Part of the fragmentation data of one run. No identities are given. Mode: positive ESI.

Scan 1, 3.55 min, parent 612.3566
{97.027;15  107.048;54  133.049;21  189.126;22  283.170;100  284.173;27  295.101;15  301.178;17  307.169;62  308.177;23  343.187;12  361.185;23  379.186;18  415.209;13}

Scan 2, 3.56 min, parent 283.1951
{107.049;100  108.052;9  123.080;4  133.065;12  147.080;6  153.085;4  189.128;11  211.073;7  242.101;4  247.238;4  265.145;4}

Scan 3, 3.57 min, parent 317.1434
{97.100;8  105.033;28  107.052;7  129.092;7  149.059;100  150.062;23  203.181;8  232.069;9  247.088;7  261.178;7  299.165;8  300.145;10  308.109;7  315.191;11}

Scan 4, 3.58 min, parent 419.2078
{115.054;23  145.064;34  167.070;35  173.060;22  190.062;30  205.086;100  217.085;49  235.096;49  247.098;22  265.108;32  330.110;30  331.116;21  383.150;39  401.158;37}

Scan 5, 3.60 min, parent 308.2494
{122.059;73  123.070;96  133.104;54  136.074;60  178.119;51  183.097;87  192.140;55  231.135;55  233.150;57  246.127;48  289.197;51  290.213;100  291.123;57  291.191;67}

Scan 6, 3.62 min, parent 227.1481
{95.086;9  105.067;6  107.085;5  121.100;10  135.117;27  145.100;17  149.057;15  163.112;100  164.116;12  169.119;7  181.123;32  182.129;9  209.117;56  210.122;6}

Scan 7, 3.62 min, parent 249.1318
{105.035;87  115.048;81  134.107;84  172.090;94  173.009;71  189.099;74  193.120;81  206.133;74  208.062;77  209.070;100  209.118;71  218.105;94  226.105;94  233.187;81}

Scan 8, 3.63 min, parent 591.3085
{97.102;10  107.091;10  160.992;12  179.004;10  212.104;11  285.110;13  365.137;100  365.194;16  366.140;27  378.873;10  413.245;10  469.543;13  515.724;11  589.283;13}

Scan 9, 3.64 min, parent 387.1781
{167.069;26  191.071;30  195.065;23  215.070;22  291.102;23  305.080;24  319.093;39  337.107;100  338.109;32  339.124;40  351.121;59  352.124;24  357.133;38  369.134;69}

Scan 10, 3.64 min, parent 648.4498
{112.084;6  221.137;8  249.161;6  254.160;6  305.140;9  309.685;6  337.103;100  338.112;11  365.136;9  452.029;6  456.130;6  469.035;6  645.238;7  646.312;6}

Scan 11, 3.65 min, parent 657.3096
{107.049;13  133.067;13  149.060;8  153.053;12  155.068;8  165.088;8  177.114;7  181.050;100  182.052;13  199.058;9  321.153;12  339.157;9  343.102;50  344.106;11}

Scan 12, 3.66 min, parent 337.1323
{127.078;44  139.037;44  153.095;40  159.116;78  221.114;42  226.134;45  243.096;55  257.235;42  265.139;62  286.189;55  299.186;44  312.146;42  331.981;45  335.179;100}

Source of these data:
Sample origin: Homo sapiens
Mass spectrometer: maXis
Material: skin swab
Dataset: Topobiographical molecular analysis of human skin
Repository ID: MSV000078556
